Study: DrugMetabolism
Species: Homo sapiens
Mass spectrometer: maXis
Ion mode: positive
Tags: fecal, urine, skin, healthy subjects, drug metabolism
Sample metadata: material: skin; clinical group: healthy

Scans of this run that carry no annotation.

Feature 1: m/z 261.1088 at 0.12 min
tall [over 20%] at m/z 105.029, 163.935, 194.954, 197.008, 214.032, 257.021, 259.113.

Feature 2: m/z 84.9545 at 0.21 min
tall [over 20%] at m/z 84.955.
medium [5 to 20%] at m/z 84.075.
short [up to 5%] at m/z 84.011, 84.039, 85.062.

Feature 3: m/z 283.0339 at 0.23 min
tall [over 20%] at m/z 183.049, 192.053, 193.052, 200.043.
medium [5 to 20%] at m/z 85.021, 106.043, 138.031, 153.039, 156.069, 162.046, 177.007, 185.027, 191.038, 193.002, 201.058, 203.037, 219.014, 281.058.

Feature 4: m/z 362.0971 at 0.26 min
tall [over 20%] at m/z 136.071, 145.045, 165.054, 182.080, 183.048, 185.039, 192.053, 200.042, 203.051, 264.074, 272.064, 273.082, 281.068.
medium [5 to 20%] at m/z 85.025, 127.034, 163.059, 191.039, 201.058.

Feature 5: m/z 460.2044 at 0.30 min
tall [over 20%] at m/z 118.083, 148.057.
medium [5 to 20%] at m/z 115.033, 119.086, 130.047, 134.044, 138.050, 149.050, 150.055, 163.069, 280.050, 281.068, 283.024.
short [up to 5%] at m/z 116.069, 120.082, 184.062, 250.032, 272.076.

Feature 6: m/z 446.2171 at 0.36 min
tall [over 20%] at m/z 132.099.
medium [5 to 20%] at m/z 86.092, 149.058.
short [up to 5%] at m/z 133.099, 182.081.

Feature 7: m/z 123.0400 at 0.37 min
tall [over 20%] at m/z 123.040.
medium [5 to 20%] at m/z 79.048, 80.047, 87.997, 95.045.
short [up to 5%] at m/z 98.980.

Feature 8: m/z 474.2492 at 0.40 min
tall [over 20%] at m/z 132.100, 163.072.
medium [5 to 20%] at m/z 86.090, 133.102, 261.113.
short [up to 5%] at m/z 148.056.

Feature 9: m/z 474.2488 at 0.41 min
tall [over 20%] at m/z 86.092, 132.099, 163.073.
medium [5 to 20%] at m/z 337.107.
short [up to 5%] at m/z 105.027, 170.040, 175.063, 182.075, 244.148, 268.068, 292.151, 412.054.

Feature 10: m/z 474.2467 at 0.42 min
tall [over 20%] at m/z 132.099, 163.075.
medium [5 to 20%] at m/z 86.090, 133.102.

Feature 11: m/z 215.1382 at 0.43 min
tall [over 20%] at m/z 132.098, 215.139.
medium [5 to 20%] at m/z 99.040, 123.039, 135.055, 137.075, 139.000, 155.069, 156.070, 169.095, 169.127, 170.935, 171.083, 174.986, 179.154, 195.027, 196.092, 205.015.

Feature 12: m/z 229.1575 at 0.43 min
tall [over 20%] at m/z 229.155.
medium [5 to 20%] at m/z 142.084, 149.057, 150.061, 171.061, 184.059.
short [up to 5%] at m/z 93.064, 124.073, 132.101, 155.087, 164.069, 168.068, 169.059, 174.984, 177.053, 181.946, 211.093, 218.041.

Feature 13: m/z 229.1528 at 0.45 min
tall [over 20%] at m/z 229.154.
medium [5 to 20%] at m/z 149.056, 184.061.
short [up to 5%] at m/z 111.039, 113.001, 130.047, 142.086, 144.964, 150.056, 153.047, 158.083, 172.946, 174.093, 197.044, 204.959, 210.079, 211.096, 221.999.

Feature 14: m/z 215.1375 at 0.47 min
tall [over 20%] at m/z 215.138.
medium [5 to 20%] at m/z 109.060, 116.063, 153.051, 156.037, 157.100, 160.056, 167.033, 168.063, 170.039, 170.119, 180.017, 191.022, 191.050, 191.166, 194.033, 195.098, 196.027.

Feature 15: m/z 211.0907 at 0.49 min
tall [over 20%] at m/z 105.029, 149.056.
medium [5 to 20%] at m/z 126.050, 135.041, 150.061, 162.052, 192.137, 199.998.
short [up to 5%] at m/z 84.953, 115.033, 123.081, 134.055, 138.040, 142.998, 185.068, 192.067, 193.069, 209.084.

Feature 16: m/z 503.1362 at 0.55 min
tall [over 20%] at m/z 341.085, 503.139.
medium [5 to 20%] at m/z 149.066, 177.013, 187.038, 264.062, 289.035, 300.062, 304.769, 325.092, 337.108, 387.109, 401.020.
short [up to 5%] at m/z 189.127, 285.124, 313.036, 340.076, 386.073.

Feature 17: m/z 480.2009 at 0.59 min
tall [over 20%] at m/z 120.077, 166.084.
medium [5 to 20%] at m/z 167.088.
short [up to 5%] at m/z 121.081, 149.058, 337.119.

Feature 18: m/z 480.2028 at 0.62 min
tall [over 20%] at m/z 120.077, 166.085.
medium [5 to 20%] at m/z 149.054, 167.087.
short [up to 5%] at m/z 157.047, 337.108.

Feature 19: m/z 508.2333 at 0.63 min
tall [over 20%] at m/z 120.077, 163.074, 166.083, 337.108.
medium [5 to 20%] at m/z 167.091, 338.108, 340.024.
short [up to 5%] at m/z 120.098, 120.131, 121.078, 122.084, 149.074, 151.069, 281.127, 305.042, 345.022, 383.058, 487.188.

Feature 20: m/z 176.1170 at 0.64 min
tall [over 20%] at m/z 95.055, 176.115.
medium [5 to 20%] at m/z 94.057, 96.075, 110.975, 115.072, 118.918, 130.094, 132.011, 134.983, 154.089, 154.933, 157.059, 157.085, 158.072, 159.085, 163.025, 167.018.

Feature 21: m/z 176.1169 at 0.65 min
tall [over 20%] at m/z 176.115.
medium [5 to 20%] at m/z 88.039, 97.060, 116.065, 129.104, 130.996, 139.076, 147.095, 157.999, 159.075, 167.045, 170.106, 173.026.
short [up to 5%] at m/z 87.042, 122.029, 157.083, 158.086, 159.947.

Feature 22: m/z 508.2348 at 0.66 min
tall [over 20%] at m/z 120.076, 163.071, 166.084, 337.105.
medium [5 to 20%] at m/z 167.086, 169.088, 276.012, 335.107, 338.097, 357.971, 365.137, 370.942, 402.060, 405.078, 408.013, 413.998.
short [up to 5%] at m/z 177.134, 233.103.

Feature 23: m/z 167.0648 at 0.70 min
tall [over 20%] at m/z 120.077.
medium [5 to 20%] at m/z 121.081, 167.068.
short [up to 5%] at m/z 84.954, 131.044, 149.056.

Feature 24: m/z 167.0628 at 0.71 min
tall [over 20%] at m/z 120.077, 121.078.
medium [5 to 20%] at m/z 120.132, 149.052.
short [up to 5%] at m/z 84.955, 103.048, 125.034, 131.055, 146.028, 148.107.

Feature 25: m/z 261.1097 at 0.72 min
tall [over 20%] at m/z 261.110.
medium [5 to 20%] at m/z 102.085, 137.056, 154.930, 159.069, 164.912, 164.966, 167.056, 167.092, 172.039, 176.096, 195.999, 197.127, 213.988, 216.112, 217.123, 243.163, 258.010.

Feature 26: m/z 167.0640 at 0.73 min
tall [over 20%] at m/z 120.077.
medium [5 to 20%] at m/z 105.028, 121.082, 123.036, 125.979, 131.050, 131.085, 132.050, 139.037, 149.091, 156.964, 163.016.

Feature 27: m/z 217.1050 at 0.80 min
tall [over 20%] at m/z 217.104.
medium [5 to 20%] at m/z 105.030, 154.928, 156.072, 170.116, 174.097, 197.018, 199.080, 213.976.
short [up to 5%] at m/z 95.058, 106.034, 146.970, 172.053, 183.099, 187.801, 196.064, 212.952, 215.021.

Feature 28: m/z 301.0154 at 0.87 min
tall [over 20%] at m/z 157.084, 186.091, 221.059, 223.056.
medium [5 to 20%] at m/z 97.061, 169.045, 179.036, 185.079, 202.096, 204.028, 222.066, 227.073, 256.156, 261.977, 271.117, 278.910.
short [up to 5%] at m/z 163.032, 252.235.

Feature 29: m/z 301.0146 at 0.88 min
tall [over 20%] at m/z 186.088, 221.058, 222.061, 301.017.
medium [5 to 20%] at m/z 157.082, 162.076, 168.056, 175.062, 179.047, 185.082, 187.095, 203.074, 223.057, 263.059, 264.148.
short [up to 5%] at m/z 83.042, 205.025, 207.056.

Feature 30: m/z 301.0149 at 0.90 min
tall [over 20%] at m/z 186.090, 221.058, 222.062.
medium [5 to 20%] at m/z 157.082, 185.080, 223.054, 301.017.
short [up to 5%] at m/z 121.069, 193.005, 197.069, 202.108, 205.085, 219.037, 223.983, 297.926.

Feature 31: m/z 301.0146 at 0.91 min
tall [over 20%] at m/z 221.058, 222.060, 223.055, 301.014.
medium [5 to 20%] at m/z 185.081, 186.089, 186.117, 187.077, 200.050, 202.108, 204.033.
short [up to 5%] at m/z 121.066, 183.034, 197.058, 219.046, 221.014, 227.037, 239.094.

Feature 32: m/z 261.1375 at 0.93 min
tall [over 20%] at m/z 86.090, 97.026, 113.054, 116.033, 132.099, 136.931, 152.076, 177.012, 187.018, 191.944, 197.131, 230.079, 243.088, 243.134.
medium [5 to 20%] at m/z 129.052, 136.948, 157.088, 221.059.

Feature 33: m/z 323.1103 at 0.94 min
tall [over 20%] at m/z 323.109.
medium [5 to 20%] at m/z 181.045, 188.074, 195.008, 207.049, 243.035, 245.048, 247.001, 253.147, 256.121, 259.097, 276.119, 300.974, 310.053, 321.244.
short [up to 5%] at m/z 129.046, 179.069, 209.067.

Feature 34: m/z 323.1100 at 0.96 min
tall [over 20%] at m/z 323.110.
medium [5 to 20%] at m/z 184.095, 204.025, 243.043, 258.138, 290.949, 321.127.
short [up to 5%] at m/z 145.045, 157.071, 167.019, 217.000, 219.059, 221.010, 228.964, 244.143, 250.992, 307.042, 314.667.

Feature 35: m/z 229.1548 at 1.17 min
tall [over 20%] at m/z 149.058, 211.088, 229.157.
medium [5 to 20%] at m/z 86.089, 105.029, 115.951, 127.909, 135.951, 154.079, 168.067, 169.100, 169.178, 182.973, 191.022, 192.112, 195.043, 203.008, 218.983.

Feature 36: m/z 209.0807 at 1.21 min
tall [over 20%] at m/z 140.031, 149.057, 169.033, 183.015.
medium [5 to 20%] at m/z 105.030, 107.039, 136.039, 150.123, 151.084, 173.129, 176.985, 177.054, 191.111, 207.062.

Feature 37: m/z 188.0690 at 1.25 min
tall [over 20%] at m/z 146.057, 188.068.
medium [5 to 20%] at m/z 98.094, 118.064, 118.938, 127.096, 141.088, 142.057, 144.101, 145.921, 152.071, 153.090, 163.946, 172.996, 174.088, 184.066.

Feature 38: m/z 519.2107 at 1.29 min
tall [over 20%] at m/z 188.068, 205.092, 206.098, 337.104.
medium [5 to 20%] at m/z 146.058, 159.093, 188.036, 229.085, 233.077, 311.068, 334.827, 346.973, 350.103, 357.142, 365.141, 382.844, 389.078, 456.968.

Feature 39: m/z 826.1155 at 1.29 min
tall [over 20%] at m/z 188.066, 205.095, 622.026.
medium [5 to 20%] at m/z 206.097, 235.058, 540.013, 623.028, 775.911.
short [up to 5%] at m/z 132.073, 304.104, 381.047, 393.976, 419.033, 429.871, 500.097, 624.004, 654.988, 730.918.

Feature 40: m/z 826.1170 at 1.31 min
tall [over 20%] at m/z 622.027.
medium [5 to 20%] at m/z 146.056, 188.069, 205.097, 540.015, 593.477, 623.022.
short [up to 5%] at m/z 448.766, 449.938, 453.959, 460.474, 478.968, 584.426, 592.386, 623.266, 663.523, 690.945, 706.621.

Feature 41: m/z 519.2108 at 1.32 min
tall [over 20%] at m/z 188.071, 205.097, 337.107.
medium [5 to 20%] at m/z 175.027, 205.065, 206.103, 338.110, 395.103.
short [up to 5%] at m/z 159.087, 188.024, 189.072, 207.104, 223.103, 230.012, 275.083, 307.150, 332.978, 407.060.

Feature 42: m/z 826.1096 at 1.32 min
tall [over 20%] at m/z 622.029.
medium [5 to 20%] at m/z 188.068, 189.075, 205.097, 623.036.
short [up to 5%] at m/z 146.058, 205.074, 206.102, 337.106, 364.979, 410.189, 621.591, 622.994, 675.862.

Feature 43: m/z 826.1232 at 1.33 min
tall [over 20%] at m/z 188.071, 205.097, 622.027.
medium [5 to 20%] at m/z 227.083, 436.528, 539.191, 566.832, 623.035.
short [up to 5%] at m/z 211.096, 223.094, 234.081, 289.051, 446.235, 489.986, 526.477, 606.451, 674.056, 693.063.

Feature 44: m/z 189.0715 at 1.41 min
tall [over 20%] at m/z 118.061, 144.077, 146.057.
medium [5 to 20%] at m/z 99.038, 101.020, 117.978, 144.039, 145.082, 147.063, 160.066, 170.056, 172.039, 189.074.
short [up to 5%] at m/z 135.079, 159.965, 163.023, 163.075, 167.053.

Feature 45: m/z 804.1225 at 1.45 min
tall [over 20%] at m/z 183.097.
medium [5 to 20%] at m/z 184.100, 217.072, 429.103, 473.014, 634.991, 644.010, 657.954, 704.629.
short [up to 5%] at m/z 297.112, 304.081, 402.847, 439.009, 489.133, 644.812, 686.835, 720.806, 795.804.

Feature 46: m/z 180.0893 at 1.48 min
tall [over 20%] at m/z 171.083, 180.090.
medium [5 to 20%] at m/z 81.063, 97.097, 125.093, 144.108, 147.073, 152.027, 153.082, 157.969, 159.077, 162.030, 162.080, 166.062, 175.116.
short [up to 5%] at m/z 142.061, 168.088, 170.911.

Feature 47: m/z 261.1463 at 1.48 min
tall [over 20%] at m/z 86.092, 132.098, 171.080, 180.090, 261.147.
medium [5 to 20%] at m/z 84.038, 130.047, 133.097, 143.101, 144.107, 156.072, 162.074, 198.117, 200.982, 217.013, 217.071, 241.162, 243.027.

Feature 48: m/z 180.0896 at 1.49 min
tall [over 20%] at m/z 171.083, 180.087.
medium [5 to 20%] at m/z 85.058, 96.075, 118.040, 121.065, 129.001, 143.115, 166.068, 173.049.
short [up to 5%] at m/z 89.054.

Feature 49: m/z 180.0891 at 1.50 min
tall [over 20%] at m/z 171.083, 180.089.
medium [5 to 20%] at m/z 162.079, 172.085, 175.000.
short [up to 5%] at m/z 105.033, 107.083, 125.091, 133.016, 133.101, 138.930, 143.045, 143.102, 143.135.

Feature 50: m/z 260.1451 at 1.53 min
tall [over 20%] at m/z 86.093, 132.098, 171.085, 180.089.
medium [5 to 20%] at m/z 83.046, 84.041, 130.041, 130.071, 143.104, 172.090, 174.977, 198.112, 199.064, 217.073, 235.023, 243.038, 244.120, 250.135.

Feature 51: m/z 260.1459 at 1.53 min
tall [over 20%] at m/z 132.099, 171.083, 180.090.
medium [5 to 20%] at m/z 86.089, 143.104, 182.086, 199.061, 214.028, 217.052, 217.079, 244.119.
short [up to 5%] at m/z 125.092, 170.117, 171.171, 173.980, 215.036, 223.083, 223.112.

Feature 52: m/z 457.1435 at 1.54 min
tall [over 20%] at m/z 297.034, 315.046, 457.143.
medium [5 to 20%] at m/z 173.045, 181.048, 183.098, 187.045, 217.071, 298.034, 301.032, 316.050, 455.171.
short [up to 5%] at m/z 98.100, 139.031, 180.084, 296.948, 300.087, 313.081.

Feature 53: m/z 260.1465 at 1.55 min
tall [over 20%] at m/z 143.107, 180.088.
medium [5 to 20%] at m/z 125.092, 132.101, 171.087, 199.110, 242.025, 243.033, 244.116.
short [up to 5%] at m/z 86.087, 133.103, 144.106, 159.983, 173.048, 179.083, 181.090, 181.164, 217.006.

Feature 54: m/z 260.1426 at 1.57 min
tall [over 20%] at m/z 143.104, 171.083, 180.089, 217.073.
medium [5 to 20%] at m/z 85.059, 86.089, 125.092, 132.100, 137.051, 179.045, 182.085, 183.094, 198.102, 207.131, 226.039, 243.031, 243.086, 244.116.

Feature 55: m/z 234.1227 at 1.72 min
tall [over 20%] at m/z 95.056, 190.130, 191.139.
medium [5 to 20%] at m/z 128.054, 146.078, 173.103, 195.911, 201.067, 213.908, 214.998, 217.083, 223.064, 228.970.

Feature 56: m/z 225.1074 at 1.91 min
tall [over 20%] at m/z 203.053, 225.108.
medium [5 to 20%] at m/z 105.027, 125.095, 131.083, 142.025, 163.037, 177.019, 184.955, 188.059, 196.096, 198.117.
short [up to 5%] at m/z 110.099, 136.930, 143.955, 178.060, 190.954, 194.959.

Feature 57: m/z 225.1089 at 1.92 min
tall [over 20%] at m/z 225.111.
medium [5 to 20%] at m/z 106.032, 168.072, 208.089, 223.060.
short [up to 5%] at m/z 87.039, 91.052, 95.041, 105.039, 116.979, 125.995, 153.093, 181.044, 184.975, 198.077, 207.105, 209.155, 210.987.

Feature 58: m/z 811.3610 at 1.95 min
tall [over 20%] at m/z 811.355.
medium [5 to 20%] at m/z 298.143, 536.248, 739.219.
short [up to 5%] at m/z 268.107, 292.136, 388.116, 508.246, 511.111, 536.965, 587.597, 588.135, 665.289, 666.328, 681.058, 752.702, 768.013, 793.331.

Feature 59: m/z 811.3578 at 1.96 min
tall [over 20%] at m/z 811.355.
medium [5 to 20%] at m/z 232.132, 413.177, 449.043, 508.270, 509.310, 536.245, 793.336.
short [up to 5%] at m/z 193.114, 363.173, 413.123, 514.228, 518.261, 539.067, 540.568, 611.549, 666.301, 689.104.

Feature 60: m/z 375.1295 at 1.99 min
tall [over 20%] at m/z 375.126.
medium [5 to 20%] at m/z 86.064, 126.032, 144.119, 149.056, 150.059, 154.082, 157.076, 197.089, 200.087, 217.009, 272.014, 289.075, 315.130, 328.053, 335.183, 357.114, 367.039.
